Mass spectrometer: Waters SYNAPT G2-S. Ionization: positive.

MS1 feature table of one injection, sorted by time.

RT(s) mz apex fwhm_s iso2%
586 150.092 3.4e2 41 -
586 166.110 2.7e2 32 -
586 181.097 2.6e2 73 -
586 114.894 2.6e2 25 -
586 175.123 2.0e2 33 -
586 183.099 2.0e2 28 -
591 352.806 4.1e2 52 -
591 202.862 2.4e2 45 -
594 171.150 2.1e3 265 -
594 501.375 1.5e3 20 -
594 457.350 1.0e3 20 -
594 349.270 1.0e3 23 -
594 462.863 8.9e2 60 -
594 350.254 6.2e2 124 -
594 457.275 4.0e2 51 -
594 832.683 3.5e2 33 -
594 540.799 3.4e2 113 -
594 382.314 3.3e2 93 -
594 705.524 2.5e2 61 -
594 352.812 2.5e2 25 -
594 138.092 2.5e2 23 -
599 317.121 2.0e3 240 -
599 413.323 1.6e3 23 -
599 114.067 1.2e3 60 -
599 320.864 8.2e2 85 -
599 255.121 6.0e2 113 -
599 153.103 4.4e2 76 -
599 524.825 4.4e2 28 -
599 250.868 3.8e2 48 -
599 456.838 3.5e2 36 -
599 190.098 2.9e2 28 -
599 758.219 2.7e2 40 -
602 301.075 1.8e3 88 -
602 549.412 1.7e3 12 -
602 343.131 1.5e3 33 -
602 171.100 1.4e3 241 -
602 166.085 1.3e3 161 -
602 359.106 7.7e2 52 -
602 139.099 4.4e2 72 -
602 385.295 4.4e2 45 -
602 104.071 3.8e2 93 -
602 771.609 3.6e2 48 -
602 377.176 3.0e2 52 -
602 333.336 2.9e2 23 -
602 221.116 2.5e2 52 -
602 126.067 2.3e2 36 -
606 279.094 1.6e3 245 -
606 466.318 1.1e3 12 -
606 379.115 4.8e2 15 -
606 447.101 4.2e2 15 -
606 114.092 3.6e2 213 -
606 388.394 2.3e2 56 -
610 284.295 2.3e3 25 -
610 327.101 1.4e3 20 -
610 339.286 8.0e2 13 -
610 691.494 5.8e2 33 -
610 167.080 3.3e2 109 -
610 411.118 3.2e2 28 -
610 255.059 3.1e2 36 -
610 533.220 2.3e2 76 -
610 286.309 2.3e2 60 -
614 199.181 1.4e3 281 -
614 257.136 1.4e3 236 -
614 383.313 7.3e2 32 -
614 268.852 5.7e2 36 -
614 427.339 5.0e2 20 -
614 118.066 3.0e2 40 -
614 262.113 2.9e2 28 -
619 495.338 1.6e3 20 -
619 284.815 4.2e2 96 -
619 251.127 3.9e2 64 -
619 329.194 3.5e2 41 -
619 489.193 3.4e2 48 -
622 230.248 1.4e3 190 -
622 243.121 1.1e3 236 -
622 213.146 8.3e2 188 -
622 498.900 7.4e2 97 -
622 258.279 6.8e2 248 -
622 285.131 5.8e2 20 -
622 207.111 5.8e2 16 -
622 245.137 5.3e2 112 -
622 229.106 5.0e2 209 -
622 537.352 4.7e2 72 -
622 241.178 4.2e2 43 -
622 326.887 3.7e2 56 -
622 179.118 3.0e2 68 -
622 588.808 3.0e2 69 -
622 438.855 2.1e2 23 -
627 343.172 4.8e2 20 -
627 149.083 4.7e2 152 -
627 388.851 3.8e2 89 -
627 214.115 3.0e2 33 -
627 126.088 2.8e2 52 -
627 353.080 2.5e2 43 -
627 100.076 2.1e2 69 -
627 204.114 2.1e2 36 -
630 524.359 2.6e3 16 -
630 352.897 7.3e2 72 -
630 185.115 6.5e2 129 -
630 582.860 6.3e2 60 -
630 178.123 4.4e2 253 -
630 199.095 3.9e2 72 -
630 204.125 3.7e2 33 -
630 178.134 3.3e2 93 -
630 260.897 2.6e2 20 -
630 370.865 2.4e2 28 -
630 133.086 1.9e2 32 -
634 705.509 7.2e2 48 -
634 274.170 5.9e2 68 -
634 382.317 3.9e2 201 -
634 194.130 3.7e2 56 -
634 318.123 3.2e2 113 -
634 354.894 3.1e2 104 -
634 165.048 2.6e2 31 -
634 818.775 2.4e2 44 -
639 187.095 6.7e2 213 -
639 377.120 4.8e2 68 -
639 174.103 4.2e2 41 -
639 313.236 3.8e2 132 -
639 692.833 3.4e2 115 -
639 279.192 2.6e2 60 -
639 152.063 2.6e2 40 -
639 353.209 2.5e2 43 -
639 308.207 2.1e2 20 -
642 271.152 1.0e3 236 -
642 182.058 7.6e2 104 -
642 293.171 3.9e2 104 -
642 277.104 3.4e2 88 -
642 175.099 3.2e2 96 -
642 134.097 3.0e2 81 -
642 206.192 2.6e2 25 -
642 391.157 2.0e2 31 -
642 208.145 1.9e2 31 -
647 174.083 6.8e2 180 -
647 259.116 5.0e2 120 -
647 193.133 4.3e2 229 -
647 831.684 4.3e2 155 -
647 270.978 3.9e2 48 -
647 207.111 3.9e2 112 -
647 350.267 3.0e2 28 -
647 287.150 2.9e2 31 -
647 261.147 2.2e2 44 -
650 163.123 4.5e2 35 -
650 493.222 4.2e2 36 -
650 380.901 4.2e2 68 -
650 166.109 3.9e2 40 -
650 274.098 3.6e2 48 -
650 172.153 3.6e2 100 -
650 151.088 3.6e2 124 -
650 185.889 2.9e2 28 -
650 180.103 2.7e2 59 -
650 259.093 2.7e2 56 -
650 145.106 2.5e2 69 -
650 181.134 2.1e2 48 -
655 361.147 1.2e3 205 -
655 331.209 8.6e2 163 -
655 229.069 6.0e2 104 -
655 289.125 5.2e2 145 -
655 287.146 4.6e2 51 -
655 139.124 4.1e2 253 -
655 289.157 3.8e2 84 -
655 280.097 3.8e2 236 -
655 289.069 3.6e2 176 -
655 153.114 3.4e2 76 -
655 844.707 3.3e2 25 -
655 113.072 3.1e2 61 -
655 221.076 2.7e2 112 -
655 808.734 2.6e2 81 -
655 170.155 1.7e2 25 -
658 261.131 1.1e3 248 -
658 582.862 8.8e2 124 -
658 333.095 5.9e2 44 -
658 303.105 3.9e2 59 -
658 312.260 3.9e2 23 -
658 398.243 3.8e2 132 -
658 127.087 3.6e2 161 -
658 369.297 3.4e2 48 -
658 262.113 3.4e2 28 -
658 329.158 2.9e2 36 -
658 227.957 1.9e2 28 -
662 122.097 1.6e3 236 -
662 582.401 1.6e3 15 -
662 332.332 1.1e3 253 -
662 325.272 4.4e2 49 -
662 359.204 3.5e2 104 -
662 126.079 2.8e2 48 -
662 130.162 2.7e2 31 -
662 291.156 2.4e2 56 -
662 124.076 2.3e2 51 -
667 125.108 1.6e3 229 -
667 174.128 1.2e3 245 -
667 162.103 7.7e2 228 -
667 168.114 4.7e2 12 -
667 264.844 4.0e2 48 -
667 155.155 3.9e2 112 -
667 164.144 3.4e2 140 -
667 488.873 3.2e2 79 -
667 624.847 2.8e2 116 -
667 338.108 2.8e2 64 -
670 245.100 1.1e3 244 -
670 370.868 4.5e2 56 -
670 313.163 4.3e2 157 -
670 347.131 3.5e2 33 -
670 776.791 3.5e2 84 -
670 844.779 3.4e2 80 -
670 179.118 3.2e2 128 -
670 167.087 3.2e2 44 -
670 144.928 2.2e2 28 -
670 400.220 2.2e2 31 -
670 335.221 2.0e2 16 -
675 164.107 4.0e2 143 -
675 770.850 3.3e2 156 -
675 152.083 3.3e2 56 -
675 151.098 2.9e2 128 -
675 179.128 2.8e2 33 -
675 838.838 2.6e2 84 -
678 611.420 1.1e3 12 -
678 138.103 1.0e3 236 -
678 111.092 8.5e2 217 -
678 164.119 4.7e2 134 -
678 175.122 3.3e2 51 -
678 642.819 2.2e2 36 -
678 158.192 1.6e2 28 -
683 375.214 1.2e3 244 -
683 244.924 5.1e2 152 -
683 108.081 4.7e2 107 -
683 151.124 4.3e2 240 -
683 702.861 3.9e2 124 -
683 163.125 3.7e2 25 -
683 556.862 3.3e2 20 -
683 141.984 3.0e2 104 -
683 193.108 2.7e2 28 -
683 235.129 2.0e2 31 -
686 136.113 6.9e2 133 -
686 304.299 5.5e2 165 -
686 147.092 5.0e2 209 -
686 133.077 4.6e2 89 -
686 259.153 3.8e2 87 -
686 551.630 2.8e2 31 -
686 191.029 2.7e2 104 -
686 228.232 2.5e2 51 -
686 621.275 2.5e2 28 -
686 240.003 2.4e2 71 -
686 172.112 2.3e2 76 -
686 327.250 2.2e2 41 -
690 125.083 2.6e3 240 -
690 239.090 7.1e2 145 -
690 734.812 5.9e2 120 -
690 530.847 5.8e2 104 -
690 478.833 4.6e2 120 -
690 430.390 4.5e2 87 -
690 195.124 4.0e2 153 -
690 682.802 3.7e2 48 -
690 750.791 3.7e2 33 -
690 167.118 3.5e2 184 -
690 368.424 3.3e2 123 -
690 533.218 3.2e2 52 -
690 190.110 2.2e2 43 -
695 373.220 5.2e2 49 -
695 356.191 3.1e2 33 -
695 181.096 2.6e2 71 -
695 388.394 2.5e2 40 -
695 155.119 1.8e2 48 -
698 233.079 9.4e2 248 -
698 640.443 6.6e2 20 -
698 164.119 6.5e2 120 -
698 165.103 4.0e2 104 -
698 257.100 3.3e2 52 -
698 202.135 2.4e2 21 -
703 367.155 7.7e2 28 -
703 761.571 4.7e2 59 -
703 376.217 2.9e2 44 -
703 164.082 2.7e2 20 -
706 152.119 6.5e2 208 -
706 139.087 6.2e2 59 -
706 259.116 4.4e2 107 -
706 245.136 3.9e2 67 -
706 277.106 3.3e2 67 -
706 181.115 3.2e2 25 -
706 214.253 2.8e2 40 -
706 815.704 2.7e2 44 -
706 376.259 2.4e2 48 -
706 299.184 2.2e2 35 -
706 792.771 2.2e2 36 -
711 179.064 1.4e3 220 -
711 485.302 8.7e2 23 -
711 354.285 7.9e2 196 -
711 787.584 4.9e2 28 -
711 333.152 4.9e2 192 -
711 656.793 3.8e2 68 -
711 817.669 3.6e2 36 -
711 362.150 2.9e2 84 -
711 309.205 2.4e2 33 -
711 307.189 2.4e2 59 -
711 153.140 2.0e2 20 -
714 123.092 1.6e3 233 -
714 469.329 8.2e2 25 -
714 109.077 7.6e2 175 -
714 350.256 6.3e2 52 -
714 167.092 3.4e2 152 -
714 190.134 3.2e2 140 -
714 705.514 3.1e2 23 -
714 786.833 2.7e2 40 -
714 401.141 2.5e2 33 -
714 444.245 2.5e2 33 -
718 213.111 1.4e3 208 -
718 137.108 9.3e2 224 -
718 130.066 7.1e2 69 -
718 136.087 5.0e2 91 -
718 303.107 3.5e2 77 -
718 259.092 2.9e2 25 -
718 192.175 2.9e2 41 -
718 352.101 2.8e2 16 -
718 203.128 2.6e2 33 -
718 375.250 2.3e2 44 -
718 210.111 2.3e2 31 -
718 154.098 2.2e2 80 -
722 357.147 2.5e3 40 -
722 425.135 6.8e2 36 -
722 216.128 6.3e2 40 -
722 441.110 6.1e2 28 -
722 355.072 5.7e2 24 -
722 389.096 5.2e2 44 -
722 201.111 4.4e2 135 -
722 449.199 3.4e2 84 -
722 130.160 2.8e2 168 -
722 168.114 2.6e2 100 -
726 373.121 1.4e3 44 -
726 215.090 8.1e2 127 -
726 185.115 7.4e2 152 -
726 191.130 3.9e2 196 -
726 221.164 3.6e2 52 -
726 373.218 3.4e2 84 -
726 227.124 3.2e2 36 -
726 207.124 2.7e2 59 -
726 509.096 2.7e2 35 -
726 454.832 2.6e2 64 -
726 262.114 2.2e2 71 -
731 352.899 6.4e2 104 -
731 135.092 5.9e2 69 -
731 396.873 2.6e2 51 -
734 705.131 2.1e3 20 52
734 138.092 4.1e2 168 -
734 226.161 4.0e2 31 -
734 167.079 3.9e2 95 -
734 136.049 3.4e2 43 -
734 329.194 3.2e2 140 -
734 165.139 3.2e2 148 -
734 191.119 2.3e2 35 -
734 333.339 2.2e2 36 -
734 227.956 2.1e2 59 -
734 241.105 1.7e2 24 -
739 315.178 1.1e3 233 -
739 702.863 4.2e2 52 -
739 137.071 3.7e2 56 -
739 682.794 3.7e2 69 -
739 371.126 3.1e2 23 -
739 520.820 2.9e2 52 -
739 377.177 2.4e2 40 -
739 317.051 1.5e2 28 -
742 271.188 1.0e3 220 -
742 216.131 3.5e2 51 -
742 192.139 2.7e2 132 -
742 184.111 2.6e2 56 -
742 121.077 2.5e2 56 -
746 355.153 6.6e2 20 -
746 180.113 4.4e2 143 -
746 273.133 3.6e2 33 -
746 182.191 3.4e2 92 -
746 152.083 3.1e2 99 -
746 388.395 2.4e2 23 -
746 336.129 2.1e2 31 -
750 301.162 9.3e2 245 -
750 141.103 2.8e2 40 -
754 685.434 2.6e3 12 -
754 701.408 2.4e3 12 -
754 150.103 7.4e2 168 -
754 150.977 4.6e2 80 -
754 478.835 4.5e2 64 -
754 279.193 3.3e2 84 -
754 134.097 3.3e2 84 -
754 327.381 3.2e2 28 -
754 345.186 2.8e2 40 -
754 163.123 2.8e2 64 -
754 832.685 2.4e2 43 -
754 380.899 2.3e2 35 -
754 353.077 2.0e2 40 -
759 663.451 1.3e3 16 -
759 262.180 4.1e2 76 -
759 337.235 3.8e2 92 -
759 530.852 3.7e2 33 -
759 277.104 3.2e2 69 -
759 190.098 3.0e2 104 -
759 231.145 2.9e2 52 -
759 318.124 2.9e2 107 -
759 207.098 2.2e2 20 -
759 124.075 1.8e2 24 -
762 218.108 7.6e2 132 -
762 176.120 6.1e2 36 -
762 274.170 5.8e2 48 -
